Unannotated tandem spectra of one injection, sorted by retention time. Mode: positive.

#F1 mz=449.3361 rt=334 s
strong (>30%): 59.062
medium (5-30%): 149.022 203.127 391.285 431.388
weak (<5%): 58.889 150.029 209.079 279.159 427.358 427.387 431.341

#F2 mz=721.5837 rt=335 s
strong (>30%): 184.073 616.175 721.583
medium (5-30%): 557.163
weak (<5%): 125.001 185.078 498.149 504.436 543.155 617.181 676.233 703.567 719.256

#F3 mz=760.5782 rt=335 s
strong (>30%): 184.074 727.522 727.575 760.581
medium (5-30%): 575.502 616.178 668.443 721.581
weak (<5%): 162.955 185.076 544.448 668.411 676.242 701.476 702.561 725.234 728.139 744.576

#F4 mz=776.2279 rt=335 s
strong (>30%): 774.564
medium (5-30%): 184.074 355.072 371.102 445.121 593.453 717.446 727.572 760.579 776.231
weak (<5%): 146.982 223.063 299.061 359.030 429.088 503.108 519.143 571.468 591.436 616.192 617.173 721.578 727.521 741.194 774.032 774.642

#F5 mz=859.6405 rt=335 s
strong (>30%): 776.518
medium (5-30%): 413.268 593.456 717.451 774.560 859.641
weak (<5%): 184.074 299.063 355.070 359.030 371.102 429.083 445.116 469.328 469.366 503.104 571.476 625.521 674.526 756.544 760.579 775.579 776.223

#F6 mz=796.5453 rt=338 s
strong (>30%): 780.551 796.541
medium (5-30%): 184.074
weak (<5%): 613.480 711.536 737.471

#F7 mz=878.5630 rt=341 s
strong (>30%): 842.577 878.565
medium (5-30%): 184.073 601.520
weak (<5%): 518.495 536.507 695.492 698.561 755.544 819.494 860.604 861.546

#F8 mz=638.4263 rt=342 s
strong (>30%): 439.203 495.265 551.326 621.309 638.431
medium (5-30%): 88.112 327.079 383.138 509.186 565.247 568.354
weak (<5%): 215.142 223.052 271.206 279.113 335.177 397.057 433.158 453.122 611.391

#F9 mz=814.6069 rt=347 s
strong (>30%): 756.553 814.599
medium (5-30%): 184.073 780.550
weak (<5%): 629.540 781.557

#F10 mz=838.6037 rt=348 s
strong (>30%): 780.553 838.604
medium (5-30%): 184.073 653.541 756.551 814.598
weak (<5%): 627.532 652.537 830.571

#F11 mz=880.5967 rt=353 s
strong (>30%): 603.533
medium (5-30%): 184.073 830.565 863.560 880.587

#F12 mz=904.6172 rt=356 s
strong (>30%): 627.534
medium (5-30%): 887.564
weak (<5%): 341.305

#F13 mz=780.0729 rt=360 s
strong (>30%): 184.073 768.551
medium (5-30%): 596.471
weak (<5%): 597.479 720.463 721.466 756.551 778.050 778.535

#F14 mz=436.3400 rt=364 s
strong (>30%): 149.023 369.352 391.285 436.343
medium (5-30%): 167.033 229.194 279.160 404.237
weak (<5%): 71.086 113.133 121.026 127.148 147.115 161.131 189.169 191.182 203.179 203.188 215.180 217.190 243.210 257.225 259.240 261.148 280.150 287.282 293.170 322.145 343.196 346.212 368.213 401.305 404.386

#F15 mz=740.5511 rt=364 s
strong (>30%): 599.502 740.553
medium (5-30%): 184.073

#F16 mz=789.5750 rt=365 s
strong (>30%): 599.502 604.537 648.506 740.552
medium (5-30%): 184.073 603.532 729.521
weak (<5%): 185.075 263.237 361.276 362.277 478.326 502.327 503.330 600.505 606.514 647.503 706.543 725.563 730.502 731.566 751.569 766.538 772.542

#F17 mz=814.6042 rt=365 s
strong (>30%): 621.484 629.540 745.476 756.552 804.550
medium (5-30%): 184.073 599.499 628.536 673.517
weak (<5%): 146.981 341.304 342.309 502.328 603.531 627.535 631.519 754.534 789.538 806.572

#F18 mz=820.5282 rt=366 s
strong (>30%): 820.525
medium (5-30%): 184.072 629.541 756.552 761.449 814.562
weak (<5%): 162.954 185.076 342.307 500.313 502.328 526.325 550.326 603.528 604.538 621.479 627.529 628.536 630.556 631.513 637.458 637.516 645.482 673.511 732.557 733.554 755.460 769.477 778.527 789.539 804.539 807.569 812.575 814.677 815.063 817.901

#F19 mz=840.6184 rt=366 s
strong (>30%): 782.567 840.612
medium (5-30%): 184.073 820.526 820.578
weak (<5%): 629.548 657.480 761.449 814.542

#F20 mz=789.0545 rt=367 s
strong (>30%): 623.499 756.551 764.530
medium (5-30%): 184.072 337.274 706.536
weak (<5%): 203.173 263.247 330.293 476.310 478.334 504.339 550.326 550.491 579.533 599.165 603.519 603.550 604.538 647.499 648.497 677.241 706.587 729.492 764.619

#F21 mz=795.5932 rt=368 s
strong (>30%): 184.073
medium (5-30%): 185.076
weak (<5%): 793.029

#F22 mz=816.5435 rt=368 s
strong (>30%): 184.073 795.569 807.568
medium (5-30%): 806.568 808.574 809.575
weak (<5%): 185.076 631.556 633.481 733.557 757.476 758.558 782.574 794.564 804.547

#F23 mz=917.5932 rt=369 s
strong (>30%): 795.568 799.513 807.571 808.576 816.581 917.596
medium (5-30%): 184.073 217.157 219.173 564.338 633.482 743.445 804.549 806.567 809.577 859.590
weak (<5%): 185.076 186.076 346.175 362.168 363.174 524.272 525.279 580.342 581.335 581.350 630.562 631.555 687.386 732.559 733.551 742.446 743.476 757.482 758.561 828.551

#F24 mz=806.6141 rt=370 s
strong (>30%): 184.072 803.984
medium (5-30%): 125.000 184.859 184.958 185.064 185.166 496.337
weak (<5%): 86.097 478.326 550.325 568.335 623.499 770.565

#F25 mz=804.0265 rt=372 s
strong (>30%): 184.073 621.481 745.477 782.566 783.569 784.570
medium (5-30%): 185.076
weak (<5%): 124.999 146.981 186.077 313.270 489.236 599.504 717.592 758.568 785.578 801.949 801.997

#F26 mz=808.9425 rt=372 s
strong (>30%): 184.073
medium (5-30%): 185.076 186.077
weak (<5%): 124.999 805.984

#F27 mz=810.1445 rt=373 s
strong (>30%): 184.073 808.574
medium (5-30%): 185.076 186.077
weak (<5%): 124.999 187.079 807.982

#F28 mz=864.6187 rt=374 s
strong (>30%): 806.568 809.581 810.585
medium (5-30%): 184.073 185.076 864.608
weak (<5%): 186.077 526.329 782.582

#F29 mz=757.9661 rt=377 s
strong (>30%): 184.073
medium (5-30%): 125.000 184.960 185.066 185.167 496.338 756.141
weak (<5%): 86.098 166.062 184.851 184.865 478.327 502.327 575.502

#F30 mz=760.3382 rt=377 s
strong (>30%): 184.073 185.076
medium (5-30%): 186.078 758.136
weak (<5%): 86.097 125.000 758.565

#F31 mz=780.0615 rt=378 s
strong (>30%): 184.073 758.566 759.571 760.573
medium (5-30%): 185.076 186.078 597.484 721.476
weak (<5%): 124.999 146.981 575.500 757.128 761.578 778.050

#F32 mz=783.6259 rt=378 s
strong (>30%): 184.073 185.076
medium (5-30%): 125.000 184.960 781.063
weak (<5%): 86.098 184.851 184.865 496.339 497.341 527.331

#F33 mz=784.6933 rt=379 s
strong (>30%): 184.074 185.076
medium (5-30%): 186.078 782.064
weak (<5%): 125.000

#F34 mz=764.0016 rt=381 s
strong (>30%): 579.534 623.502 761.578
medium (5-30%): 184.073 185.076 186.077
weak (<5%): 187.080 340.284 760.579

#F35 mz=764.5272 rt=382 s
strong (>30%): 579.534 623.502 764.531
weak (<5%): 253.253 327.289 340.286

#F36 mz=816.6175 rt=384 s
strong (>30%): 184.074 758.568 808.581 816.612
medium (5-30%): 675.533
weak (<5%): 125.001 184.962 504.343 522.354 526.327 625.519 809.584

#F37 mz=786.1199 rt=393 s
strong (>30%): 184.073
medium (5-30%): 185.076
weak (<5%): 86.098 124.999 186.077 772.584 783.071 784.070

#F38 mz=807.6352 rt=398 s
strong (>30%): 184.074 807.631
weak (<5%): 185.076 364.261 385.275 607.507 624.505 748.520 789.625 805.046

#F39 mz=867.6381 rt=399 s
strong (>30%): 184.073 807.572 807.636 808.582 809.586
medium (5-30%): 784.583 867.637
weak (<5%): 185.077 602.518 624.499 682.583 748.486 766.572 789.624 806.569 809.377 810.596

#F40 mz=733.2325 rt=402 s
strong (>30%): 361.273 364.260 724.524
medium (5-30%): 184.073 266.282 583.505 706.518
weak (<5%): 133.100 171.116 175.149 185.076 199.148 203.142 203.181 269.225 279.269 284.293 287.238 330.279 438.299 484.283

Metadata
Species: Mus musculus
Treatment: maternal Mediterranean diet plus BPA
Material: plasma
Time: 10 months
Project: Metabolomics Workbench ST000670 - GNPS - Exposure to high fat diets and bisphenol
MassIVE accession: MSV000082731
